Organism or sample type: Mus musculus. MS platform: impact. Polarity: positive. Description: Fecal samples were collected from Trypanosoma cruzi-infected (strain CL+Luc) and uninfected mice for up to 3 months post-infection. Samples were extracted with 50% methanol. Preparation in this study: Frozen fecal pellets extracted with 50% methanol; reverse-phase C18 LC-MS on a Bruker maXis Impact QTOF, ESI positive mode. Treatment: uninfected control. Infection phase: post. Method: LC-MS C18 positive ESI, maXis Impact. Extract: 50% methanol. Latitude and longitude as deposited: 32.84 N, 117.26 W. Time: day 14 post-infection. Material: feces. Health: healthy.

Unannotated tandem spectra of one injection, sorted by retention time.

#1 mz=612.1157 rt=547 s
mass | height
--- | ---
99.086 | 26
117.095 | 100
133.090 | 30
157.126 | 28
175.137 | 71
177.115 | 23
233.177 | 28
313.203 | 39
331.211 | 29
349.185 | 27
355.070 | 24
371.244 | 24
389.252 | 59
407.227 | 31
447.291 | 74
505.333 | 52
523.309 | 24
563.371 | 46
564.383 | 22
581.350 | 38
610.065 | 43
610.402 | 29

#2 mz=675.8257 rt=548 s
mass | height
--- | ---
87.049 | 31
89.065 | 40
99.085 | 43
115.080 | 33
117.095 | 100
133.090 | 85
144.082 | 20
157.127 | 47
166.096 | 26
175.137 | 95
177.115 | 54
233.178 | 50
389.252 | 21
391.232 | 21
405.250 | 23
419.263 | 26
477.305 | 21
579.372 | 20
623.402 | 21
637.415 | 20
653.408 | 22
667.426 | 19

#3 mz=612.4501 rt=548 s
mass | height
--- | ---
99.085 | 19
115.080 | 21
117.096 | 67
133.090 | 23
157.128 | 23
175.137 | 47
233.178 | 21
313.203 | 21
331.212 | 34
349.183 | 35
389.251 | 41
407.224 | 20
447.289 | 63
465.269 | 20
505.331 | 42
523.314 | 22
563.373 | 36
581.351 | 26
609.344 | 18
610.060 | 100
610.397 | 93
610.731 | 63

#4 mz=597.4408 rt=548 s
mass | height
--- | ---
81.037 | 22
89.066 | 24
115.079 | 31
117.096 | 100
133.091 | 25
157.127 | 31
175.137 | 47
233.179 | 39
305.158 | 31
313.206 | 26
363.200 | 30
389.252 | 77
421.244 | 29
447.296 | 74
454.288 | 31
479.285 | 28
505.337 | 81
506.341 | 22
537.327 | 30
563.379 | 41
595.374 | 66
595.721 | 24

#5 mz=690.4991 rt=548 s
mass | height
--- | ---
87.049 | 22
89.064 | 18
99.086 | 35
115.080 | 33
117.096 | 100
133.090 | 46
157.126 | 26
175.137 | 70
177.115 | 39
233.178 | 35
389.252 | 26
419.244 | 22
447.298 | 30
505.336 | 41
563.378 | 33
564.372 | 18
583.329 | 18
621.419 | 27
679.459 | 19
688.117 | 19
688.454 | 18
688.777 | 26

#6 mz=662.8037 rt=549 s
mass | height
--- | ---
87.049 | 37
89.065 | 50
99.086 | 48
115.080 | 41
117.096 | 100
133.090 | 69
151.089 | 21
157.126 | 38
175.136 | 71
177.117 | 47
233.178 | 28
389.249 | 21
405.249 | 21
435.259 | 25
447.286 | 30
505.332 | 31
507.316 | 23
521.332 | 21
593.390 | 27
623.399 | 23
651.432 | 27
659.436 | 29

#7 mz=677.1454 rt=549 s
mass | height
--- | ---
87.049 | 26
89.065 | 26
99.086 | 33
115.080 | 26
117.096 | 100
133.089 | 64
144.083 | 18
157.126 | 31
166.092 | 20
175.137 | 73
177.117 | 25
188.108 | 22
233.179 | 36
389.255 | 36
447.295 | 35
491.317 | 21
505.332 | 34
539.305 | 16
563.380 | 27
597.340 | 17
607.402 | 17
621.421 | 21

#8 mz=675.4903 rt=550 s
mass | height
--- | ---
87.049 | 21
89.065 | 39
99.087 | 31
108.091 | 20
115.080 | 26
117.095 | 100
133.089 | 60
157.125 | 26
175.138 | 71
177.117 | 27
233.178 | 49
313.201 | 16
331.210 | 16
389.249 | 25
447.294 | 31
481.257 | 17
505.335 | 38
539.305 | 16
563.376 | 21
621.417 | 30
673.436 | 19
673.773 | 16

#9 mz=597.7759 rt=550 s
mass | height
--- | ---
99.085 | 27
115.080 | 25
117.095 | 77
133.091 | 26
157.126 | 20
175.135 | 45
233.177 | 40
305.158 | 19
313.202 | 27
331.212 | 24
363.199 | 27
389.254 | 33
396.247 | 18
421.242 | 24
447.293 | 62
479.281 | 20
505.334 | 56
537.324 | 21
563.375 | 25
595.385 | 100
595.722 | 89
596.056 | 55

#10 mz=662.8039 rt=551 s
mass | height
--- | ---
87.049 | 36
89.066 | 35
99.085 | 42
115.081 | 34
117.096 | 100
133.091 | 69
144.082 | 19
157.126 | 51
175.138 | 74
177.117 | 28
233.179 | 39
389.250 | 42
393.211 | 18
437.238 | 21
447.294 | 48
505.336 | 44
553.320 | 19
563.377 | 25
579.370 | 22
621.408 | 19
623.401 | 21
659.694 | 22

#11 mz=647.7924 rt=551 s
mass | height
--- | ---
87.050 | 31
89.066 | 32
99.086 | 45
115.080 | 32
117.096 | 100
133.090 | 61
157.126 | 29
175.138 | 91
177.116 | 35
233.178 | 35
389.252 | 24
419.263 | 33
435.261 | 21
447.289 | 28
449.271 | 25
463.290 | 23
505.333 | 29
551.344 | 24
623.402 | 24
637.412 | 23
644.757 | 22
645.090 | 22

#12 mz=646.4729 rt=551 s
mass | height
--- | ---
87.050 | 27
89.065 | 45
99.086 | 40
108.092 | 19
115.080 | 53
117.096 | 100
133.091 | 78
157.127 | 47
175.137 | 73
177.116 | 40
233.177 | 33
389.255 | 31
391.232 | 22
447.290 | 37
477.308 | 23
505.333 | 26
563.381 | 22
579.377 | 22
609.380 | 24
623.399 | 25
643.403 | 21
644.761 | 27

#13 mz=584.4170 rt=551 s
mass | height
--- | ---
99.086 | 36
115.079 | 29
117.096 | 100
133.091 | 21
175.136 | 50
233.180 | 28
299.148 | 24
301.158 | 23
313.203 | 34
377.222 | 36
389.252 | 100
390.255 | 23
432.278 | 28
435.261 | 31
447.293 | 78
448.295 | 29
493.302 | 28
505.335 | 70
551.345 | 42
563.368 | 26
564.382 | 26
581.384 | 42

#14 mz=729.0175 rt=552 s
mass | height
--- | ---
99.085 | 33
115.080 | 28
117.096 | 86
133.090 | 26
157.108 | 27
157.126 | 33
175.137 | 67
186.128 | 34
215.149 | 26
233.178 | 39
313.203 | 33
331.212 | 30
389.253 | 79
447.294 | 87
448.298 | 21
505.337 | 77
506.339 | 20
563.376 | 70
564.383 | 20
621.419 | 54
679.461 | 44
727.479 | 100

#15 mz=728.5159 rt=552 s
mass | height
--- | ---
87.049 | 21
99.086 | 30
115.081 | 31
117.096 | 100
133.090 | 24
157.109 | 27
157.126 | 40
175.137 | 74
186.127 | 41
233.179 | 47
313.202 | 28
331.213 | 34
389.253 | 74
447.293 | 100
448.299 | 25
505.336 | 92
506.340 | 29
563.377 | 79
564.380 | 23
621.418 | 65
622.422 | 24
679.461 | 57

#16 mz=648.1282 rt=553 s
mass | height
--- | ---
87.049 | 20
89.065 | 35
99.085 | 38
115.080 | 43
117.095 | 100
133.090 | 65
157.127 | 37
175.137 | 77
177.116 | 39
233.177 | 33
349.183 | 22
371.236 | 26
389.252 | 50
447.293 | 48
448.298 | 21
451.253 | 20
491.322 | 20
505.335 | 34
563.376 | 35
567.337 | 20
621.419 | 29
625.383 | 28

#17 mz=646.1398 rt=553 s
mass | height
--- | ---
87.049 | 32
89.065 | 33
99.085 | 37
115.080 | 29
117.096 | 100
133.090 | 63
157.127 | 48
175.137 | 73
177.117 | 35
233.177 | 30
371.239 | 25
389.250 | 51
393.210 | 27
447.295 | 44
505.337 | 36
563.379 | 38
567.341 | 22
621.417 | 25
625.383 | 19
642.918 | 21
643.162 | 22
644.414 | 20

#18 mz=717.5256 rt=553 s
mass | height
--- | ---
87.049 | 26
99.085 | 27
108.091 | 24
115.080 | 36
117.095 | 100
133.091 | 26
157.128 | 39
175.138 | 77
233.178 | 43
313.200 | 17
331.207 | 15
371.239 | 14
389.253 | 38
447.293 | 43
448.304 | 13
505.336 | 41
563.375 | 36
621.420 | 25
664.104 | 21
664.439 | 19
679.461 | 28
713.805 | 13

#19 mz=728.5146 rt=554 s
mass | height
--- | ---
87.050 | 24
99.086 | 39
115.080 | 30
117.095 | 96
133.090 | 32
157.108 | 26
157.126 | 38
175.137 | 77
177.117 | 23
186.128 | 28
233.178 | 41
313.203 | 32
331.213 | 33
389.253 | 84
390.256 | 20
447.294 | 100
448.300 | 24
505.336 | 74
506.341 | 22
563.377 | 69
621.420 | 56
679.461 | 50

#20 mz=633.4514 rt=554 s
mass | height
--- | ---
87.049 | 32
89.066 | 31
99.086 | 28
115.080 | 33
117.096 | 100
133.091 | 54
157.127 | 40
175.137 | 59
177.117 | 26
233.180 | 30
349.188 | 26
371.243 | 22
389.250 | 40
407.228 | 22
433.277 | 23
447.293 | 56
477.304 | 20
505.336 | 46
523.314 | 23
563.379 | 41
621.422 | 23
631.911 | 30

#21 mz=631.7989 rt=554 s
mass | height
--- | ---
87.049 | 39
89.065 | 37
99.085 | 28
115.080 | 43
117.096 | 100
133.090 | 62
157.126 | 36
175.137 | 75
177.118 | 27
233.178 | 27
313.200 | 24
331.211 | 20
349.185 | 22
355.071 | 23
389.250 | 46
407.225 | 26
433.277 | 20
447.290 | 51
505.334 | 58
563.376 | 40
621.419 | 34
628.711 | 21

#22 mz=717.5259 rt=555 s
mass | height
--- | ---
87.050 | 20
99.086 | 24
108.091 | 15
115.081 | 32
117.096 | 100
133.092 | 27
157.126 | 36
175.138 | 78
177.116 | 16
233.179 | 41
313.202 | 19
331.212 | 18
389.254 | 34
447.296 | 35
505.333 | 29
563.376 | 36
621.419 | 25
664.105 | 19
679.459 | 14
713.808 | 31
714.142 | 24
714.482 | 15

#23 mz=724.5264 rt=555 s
mass | height
--- | ---
87.050 | 19
89.065 | 15
99.086 | 34
108.090 | 16
115.080 | 34
117.096 | 100
133.091 | 35
157.109 | 19
157.126 | 24
175.136 | 76
177.117 | 18
186.127 | 26
233.179 | 42
313.201 | 18
331.213 | 20
371.240 | 18
389.252 | 43
447.293 | 48
505.334 | 49
563.378 | 41
621.418 | 32
679.464 | 31

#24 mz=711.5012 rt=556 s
mass | height
--- | ---
87.050 | 36
89.065 | 27
99.086 | 46
115.081 | 36
117.096 | 100
133.091 | 69
144.082 | 18
157.127 | 34
175.137 | 83
177.117 | 35
233.179 | 28
349.186 | 17
393.215 | 20
463.287 | 17
579.374 | 16
595.371 | 16
623.401 | 17
637.412 | 16
653.411 | 18
667.422 | 19
681.445 | 20
709.472 | 16

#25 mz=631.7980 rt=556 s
mass | height
--- | ---
87.049 | 33
99.086 | 29
117.096 | 100
133.091 | 38
157.126 | 30
175.137 | 64
177.116 | 27
233.177 | 29
313.204 | 23
331.212 | 24
349.186 | 35
389.254 | 70
407.228 | 23
447.293 | 64
505.330 | 55
506.337 | 25
523.311 | 27
563.374 | 45
581.350 | 27
621.420 | 39
629.411 | 28
629.741 | 35

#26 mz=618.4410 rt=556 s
mass | height
--- | ---
87.050 | 31
89.065 | 28
99.086 | 29
115.080 | 25
117.096 | 100
133.091 | 45
144.082 | 20
157.126 | 31
175.137 | 55
177.117 | 30
233.178 | 28
363.200 | 24
389.253 | 50
447.293 | 52
479.285 | 24
491.317 | 21
505.337 | 41
537.323 | 19
563.376 | 30
593.387 | 20
595.364 | 25
607.400 | 20

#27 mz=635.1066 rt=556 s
mass | height
--- | ---
89.064 | 26
99.086 | 33
115.080 | 25
117.096 | 100
133.091 | 28
157.127 | 30
175.137 | 54
233.180 | 35
313.201 | 27
331.211 | 30
349.185 | 39
389.251 | 73
407.230 | 28
418.255 | 25
447.292 | 81
448.299 | 26
476.296 | 32
505.336 | 75
506.339 | 26
563.374 | 48
581.353 | 27
621.422 | 54

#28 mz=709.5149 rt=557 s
mass | height
--- | ---
87.050 | 35
89.065 | 44
99.086 | 42
108.091 | 18
115.080 | 43
117.096 | 100
133.091 | 62
157.127 | 37
175.137 | 75
177.117 | 40
233.179 | 34
349.188 | 17
389.247 | 16
405.249 | 19
447.282 | 16
565.357 | 18
593.386 | 17
623.402 | 18
697.436 | 16
707.228 | 20
707.465 | 37
707.793 | 24

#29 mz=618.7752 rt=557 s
mass | height
--- | ---
81.037 | 27
87.049 | 33
89.065 | 31
99.085 | 39
115.080 | 46
117.096 | 100
133.090 | 58
157.127 | 41
175.137 | 87
233.177 | 43
305.161 | 32
313.200 | 47
331.211 | 28
363.202 | 44
389.254 | 74
421.243 | 30
447.293 | 89
479.284 | 29
505.338 | 66
537.327 | 35
563.376 | 52
595.367 | 39

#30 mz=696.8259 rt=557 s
mass | height
--- | ---
87.050 | 52
89.066 | 41
99.086 | 47
115.080 | 46
117.096 | 99
133.090 | 90
144.082 | 26
157.126 | 56
175.136 | 100
177.117 | 47
233.179 | 44
391.235 | 24
393.212 | 26
449.273 | 27
563.374 | 24
565.360 | 24
593.388 | 30
595.364 | 29
651.426 | 25
667.427 | 26
681.437 | 32
693.452 | 26

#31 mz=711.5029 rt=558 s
mass | height
--- | ---
87.049 | 30
89.065 | 35
99.086 | 28
115.080 | 47
117.096 | 100
133.091 | 68
144.081 | 23
157.126 | 43
175.137 | 70
177.117 | 32
233.177 | 39
389.253 | 21
391.233 | 16
433.277 | 18
447.292 | 23
505.338 | 23
563.378 | 20
621.415 | 18
653.408 | 16
699.417 | 15
708.124 | 16
708.466 | 25

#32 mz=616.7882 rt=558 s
mass | height
--- | ---
87.050 | 23
99.086 | 22
115.080 | 27
117.096 | 100
133.090 | 36
157.127 | 34
175.137 | 76
233.179 | 31
305.161 | 27
313.201 | 28
331.213 | 24
363.201 | 29
371.242 | 24
389.253 | 71
421.242 | 23
447.294 | 71
479.282 | 25
505.339 | 66
563.379 | 41
595.368 | 32
614.736 | 22
615.068 | 25

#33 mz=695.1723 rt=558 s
mass | height
--- | ---
87.049 | 38
89.065 | 38
99.086 | 32
115.080 | 45
117.096 | 100
133.091 | 68
157.127 | 30
175.137 | 78
177.117 | 45
233.178 | 38
389.251 | 21
405.249 | 19
435.259 | 20
447.291 | 19
463.292 | 19
477.302 | 20
505.328 | 24
563.370 | 23
609.381 | 22
681.443 | 20
683.419 | 19
693.454 | 34

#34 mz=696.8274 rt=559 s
mass | height
--- | ---
87.049 | 31
89.065 | 45
99.086 | 48
115.080 | 44
117.096 | 100
133.090 | 82
144.082 | 18
157.126 | 45
175.137 | 91
177.117 | 51
233.179 | 37
349.184 | 19
405.248 | 22
419.266 | 17
447.291 | 32
505.330 | 22
521.332 | 18
563.377 | 22
609.377 | 17
621.416 | 22
681.439 | 20
693.453 | 19

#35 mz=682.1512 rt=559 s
mass | height
--- | ---
87.049 | 34
89.065 | 47
99.086 | 38
115.080 | 51
117.096 | 100
133.090 | 59
157.127 | 51
175.137 | 93
177.116 | 38
233.178 | 40
389.251 | 25
391.230 | 27
447.287 | 27
449.274 | 27
463.287 | 26
477.301 | 25
505.333 | 24
609.385 | 25
637.416 | 32
667.424 | 29
679.111 | 26
679.449 | 32

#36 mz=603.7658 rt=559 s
mass | height
--- | ---
87.049 | 34
99.085 | 24
115.081 | 43
117.096 | 100
133.091 | 53
151.089 | 31
157.107 | 27
175.136 | 71
233.178 | 39
313.201 | 35
331.211 | 41
377.216 | 34
389.255 | 89
403.253 | 30
432.270 | 26
435.258 | 44
447.296 | 98
448.295 | 24
493.298 | 33
505.336 | 92
551.336 | 50
563.376 | 61

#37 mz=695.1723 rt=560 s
mass | height
--- | ---
87.050 | 24
89.064 | 25
99.085 | 30
115.080 | 28
117.096 | 100
133.091 | 49
144.081 | 16
157.127 | 20
166.093 | 16
175.137 | 52
177.117 | 28
233.178 | 27
389.250 | 22
447.291 | 23
491.321 | 15
505.334 | 19
563.377 | 23
621.423 | 15
679.458 | 15
692.786 | 24
693.118 | 24
693.452 | 21

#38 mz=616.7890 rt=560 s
mass | height
--- | ---
87.049 | 36
99.085 | 22
115.080 | 25
117.095 | 77
133.091 | 33
175.138 | 59
233.179 | 32
305.160 | 25
313.202 | 28
331.210 | 35
363.203 | 25
389.251 | 68
421.247 | 24
425.266 | 25
447.293 | 73
479.283 | 25
505.335 | 65
537.323 | 32
563.376 | 54
595.365 | 26
614.734 | 100
615.070 | 97

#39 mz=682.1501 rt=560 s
mass | height
--- | ---
87.049 | 33
89.065 | 33
99.085 | 49
115.080 | 44
117.096 | 100
133.091 | 71
157.127 | 32
175.136 | 67
177.116 | 34
233.178 | 39
389.250 | 28
417.268 | 18
419.263 | 22
433.275 | 18
447.293 | 26
463.290 | 18
505.335 | 26
521.332 | 19
535.347 | 18
563.377 | 20
637.409 | 21
679.453 | 38

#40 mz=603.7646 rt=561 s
mass | height
--- | ---
87.049 | 22
89.065 | 24
99.087 | 24
115.080 | 23
117.096 | 100
133.090 | 35
157.107 | 25
157.127 | 28
175.136 | 64
233.178 | 40
313.201 | 28
331.211 | 29
377.218 | 35
389.253 | 87
432.273 | 28
435.261 | 36
447.297 | 72
493.300 | 32
505.337 | 69
506.342 | 24
551.345 | 35
563.378 | 43

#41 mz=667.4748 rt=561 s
mass | height
--- | ---
87.049 | 39
89.065 | 35
99.086 | 27
115.080 | 35
117.096 | 100
133.090 | 55
157.127 | 42
175.137 | 73
177.115 | 38
233.179 | 32
389.249 | 21
419.264 | 28
447.293 | 28
477.302 | 26
505.334 | 27
507.314 | 23
535.344 | 27
609.386 | 22
623.397 | 22
651.427 | 23
664.108 | 28
664.438 | 32

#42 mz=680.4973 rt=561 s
mass | height
--- | ---
87.050 | 32
99.085 | 32
115.080 | 42
117.096 | 100
133.091 | 50
157.126 | 33
175.138 | 76
177.116 | 49
233.178 | 32
349.187 | 20
389.252 | 29
437.239 | 21
447.292 | 35
505.333 | 46
563.375 | 32
607.401 | 20
621.419 | 22
665.442 | 19
677.409 | 20
678.103 | 21
678.439 | 34
678.775 | 23

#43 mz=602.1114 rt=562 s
mass | height
--- | ---
99.086 | 24
117.096 | 87
133.091 | 34
157.127 | 28
175.137 | 60
233.180 | 35
313.201 | 28
319.177 | 28
331.212 | 35
377.217 | 33
389.253 | 100
432.273 | 24
435.261 | 23
447.294 | 97
448.299 | 30
461.294 | 24
490.314 | 32
505.333 | 56
551.345 | 38
563.379 | 48
600.061 | 86
600.392 | 60

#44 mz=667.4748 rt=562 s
mass | height
--- | ---
87.050 | 38
89.065 | 29
99.085 | 30
115.080 | 25
117.096 | 100
133.090 | 43
157.127 | 35
175.137 | 60
177.116 | 35
233.177 | 30
361.224 | 17
389.252 | 25
393.213 | 22
447.289 | 30
449.273 | 17
463.290 | 18
477.303 | 20
505.333 | 31
563.374 | 22
637.409 | 19
651.428 | 18
653.411 | 18

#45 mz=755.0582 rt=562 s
mass | height
--- | ---
87.050 | 18
99.085 | 30
108.091 | 21
115.080 | 32
117.096 | 100
133.090 | 22
157.110 | 26
157.126 | 42
175.138 | 86
186.128 | 38
233.178 | 50
291.220 | 17
313.201 | 18
389.253 | 54
447.294 | 66
448.297 | 18
505.336 | 62
563.378 | 52
621.419 | 44
679.460 | 34
680.464 | 18
737.501 | 34

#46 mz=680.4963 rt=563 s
mass | height
--- | ---
87.050 | 22
99.086 | 40
115.080 | 32
117.095 | 100
133.091 | 45
157.126 | 36
175.137 | 76
177.117 | 28
233.177 | 37
389.253 | 47
437.237 | 29
447.293 | 64
495.278 | 22
505.336 | 42
553.320 | 25
563.378 | 43
611.365 | 23
621.419 | 36
669.404 | 28
678.109 | 67
678.444 | 77
678.780 | 62

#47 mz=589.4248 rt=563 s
mass | height
--- | ---
115.081 | 39
117.095 | 94
157.126 | 39
175.137 | 65
177.116 | 24
186.128 | 24
233.179 | 40
313.203 | 31
331.212 | 42
381.238 | 28
389.252 | 67
390.257 | 31
391.234 | 33
410.261 | 27
447.294 | 100
448.296 | 33
449.274 | 27
505.336 | 72
507.314 | 35
563.380 | 54
565.359 | 34
587.548 | 42

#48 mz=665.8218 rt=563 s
mass | height
--- | ---
87.050 | 30
89.065 | 29
99.085 | 29
115.080 | 21
117.096 | 100
133.090 | 54
144.082 | 20
157.127 | 32
175.137 | 45
177.116 | 28
233.178 | 34
331.208 | 20
389.250 | 31
393.212 | 30
433.281 | 24
447.294 | 45
505.332 | 40
563.374 | 38
621.414 | 22
663.431 | 29
663.771 | 37
664.104 | 28

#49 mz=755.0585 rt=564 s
mass | height
--- | ---
87.050 | 20
99.086 | 35
108.091 | 16
115.080 | 26
117.096 | 100
157.108 | 26
157.126 | 36
175.137 | 76
186.128 | 29
233.178 | 47
313.202 | 17
331.213 | 22
389.254 | 56
447.295 | 69
505.337 | 69
506.340 | 22
563.379 | 57
564.380 | 17
621.420 | 55
622.422 | 19
679.462 | 45
737.504 | 29

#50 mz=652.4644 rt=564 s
mass | height
--- | ---
87.049 | 28
89.065 | 34
99.086 | 46
115.080 | 42
117.096 | 100
133.090 | 72
157.127 | 48
175.137 | 89
177.118 | 27
233.180 | 41
389.252 | 28
447.294 | 45
449.271 | 25
491.318 | 25
505.333 | 35
563.375 | 37
593.391 | 25
609.380 | 27
621.416 | 30
623.401 | 24
649.431 | 36
649.759 | 27

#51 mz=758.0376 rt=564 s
mass | height
--- | ---
99.086 | 21
115.080 | 22
117.096 | 85
157.108 | 31
157.126 | 32
175.137 | 75
186.128 | 50
233.178 | 37
313.200 | 29
331.212 | 31
389.253 | 86
447.296 | 100
448.300 | 30
505.336 | 97
506.340 | 26
563.377 | 78
564.380 | 23
621.418 | 65
622.422 | 23
679.460 | 58
737.502 | 41
756.512 | 37

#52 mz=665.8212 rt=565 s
mass | height
--- | ---
87.049 | 29
99.086 | 33
115.080 | 43
117.096 | 100
133.091 | 44
157.126 | 37
175.137 | 74
233.178 | 54
331.212 | 24
371.238 | 22
389.251 | 52
393.211 | 40
447.294 | 66
469.288 | 25
505.337 | 48
563.379 | 50
567.336 | 25
621.418 | 52
625.379 | 32
663.433 | 66
663.768 | 81
664.103 | 49

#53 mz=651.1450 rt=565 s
mass | height
--- | ---
89.064 | 30
99.085 | 38
115.080 | 40
117.096 | 100
133.090 | 65
157.125 | 33
175.138 | 73
177.117 | 31
233.178 | 39
389.251 | 59
405.249 | 23
447.294 | 64
505.336 | 50
563.373 | 43
621.419 | 40
639.393 | 29
648.441 | 37
648.691 | 53
648.757 | 30
648.938 | 31
649.094 | 23
649.430 | 51

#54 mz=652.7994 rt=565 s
mass | height
--- | ---
87.049 | 33
89.065 | 23
99.086 | 50
115.080 | 42
117.096 | 100
133.091 | 47
157.127 | 34
175.137 | 79
177.117 | 36
233.177 | 37
349.186 | 33
389.252 | 63
418.257 | 23
433.278 | 27
447.293 | 74
505.335 | 78
523.312 | 26
563.379 | 47
581.352 | 27
621.420 | 48
639.398 | 31
649.430 | 34

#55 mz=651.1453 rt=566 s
mass | height
--- | ---
99.085 | 27
115.081 | 39
117.096 | 100
133.090 | 42
157.127 | 30
175.137 | 77
177.117 | 29
233.177 | 32
349.186 | 30
389.251 | 56
447.293 | 65
505.335 | 63
563.377 | 47
581.350 | 28
621.413 | 38
639.395 | 30
648.441 | 27
648.690 | 31
648.758 | 42
648.937 | 31
649.091 | 39
649.429 | 37

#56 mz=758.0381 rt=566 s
mass | height
--- | ---
99.086 | 38
115.081 | 32
117.096 | 100
157.109 | 35
157.126 | 37
175.137 | 70
186.128 | 51
233.178 | 47
313.202 | 29
331.211 | 25
389.253 | 77
447.295 | 100
505.338 | 98
506.340 | 28
563.379 | 87
564.382 | 28
621.418 | 73
679.461 | 59
680.466 | 24
737.504 | 54
756.157 | 26
756.509 | 82

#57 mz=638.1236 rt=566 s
mass | height
--- | ---
87.050 | 35
99.085 | 22
115.080 | 34
117.096 | 100
133.091 | 40
157.127 | 33
175.137 | 69
177.119 | 20
233.178 | 42
389.254 | 43
405.249 | 24
419.262 | 22
447.295 | 50
491.318 | 22
505.338 | 48
563.376 | 41
595.369 | 20
621.421 | 28
635.088 | 25
635.414 | 35
635.659 | 39
635.914 | 33

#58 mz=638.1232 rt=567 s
mass | height
--- | ---
87.048 | 29
89.065 | 25
99.085 | 35
115.080 | 37
117.096 | 100
133.090 | 36
157.127 | 37
175.137 | 58
233.177 | 33
313.201 | 26
331.212 | 26
389.254 | 57
421.243 | 25
447.293 | 62
479.284 | 25
505.335 | 61
563.377 | 45
595.364 | 22
621.421 | 38
635.411 | 36
635.661 | 30
635.912 | 21

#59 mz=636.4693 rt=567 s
mass | height
--- | ---
87.049 | 31
89.066 | 32
99.086 | 33
117.096 | 100
133.091 | 49
157.126 | 41
175.137 | 73
233.178 | 33
331.212 | 24
389.252 | 49
421.243 | 26
447.294 | 66
479.282 | 23
491.320 | 22
505.336 | 58
537.324 | 23
563.378 | 45
595.368 | 25
621.418 | 32
634.086 | 25
634.419 | 22
634.750 | 23

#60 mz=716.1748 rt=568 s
mass | height
--- | ---
87.049 | 36
89.065 | 21
99.086 | 50
115.080 | 39
117.096 | 100
133.091 | 49
157.127 | 39
166.095 | 18
175.137 | 69
177.116 | 41
233.178 | 40
349.184 | 16
405.248 | 19
435.258 | 17
505.332 | 17
579.372 | 16
651.435 | 18
667.425 | 18
681.444 | 24
709.469 | 21
711.451 | 17
712.799 | 19

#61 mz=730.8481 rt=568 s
mass | height
--- | ---
87.050 | 26
89.065 | 22
99.085 | 39
108.091 | 23
115.080 | 36
117.096 | 100
133.090 | 37
157.127 | 31
175.137 | 66
177.118 | 26
233.178 | 28
447.289 | 19
491.316 | 15
505.333 | 19
563.375 | 21
621.417 | 22
681.444 | 14
727.141 | 16
727.468 | 37
727.811 | 16
728.495 | 17
729.001 | 14

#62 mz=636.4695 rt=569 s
mass | height
--- | ---
87.049 | 33
99.086 | 40
115.080 | 29
117.096 | 95
133.090 | 42
157.127 | 35
175.137 | 65
233.179 | 33
331.210 | 31
363.204 | 35
389.253 | 72
421.242 | 38
425.265 | 28
447.295 | 100
505.336 | 87
537.325 | 32
563.377 | 59
595.368 | 44
621.418 | 52
634.080 | 47
634.417 | 50
634.753 | 42

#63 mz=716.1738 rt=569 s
mass | height
--- | ---
87.049 | 24
89.065 | 33
99.085 | 46
115.081 | 36
117.095 | 100
133.091 | 68
144.082 | 21
157.127 | 35
175.136 | 80
177.116 | 31
233.178 | 39
449.274 | 18
491.309 | 20
505.328 | 21
535.346 | 19
563.377 | 18
579.370 | 18
593.388 | 17
681.443 | 18
697.434 | 19
712.801 | 25
713.136 | 24
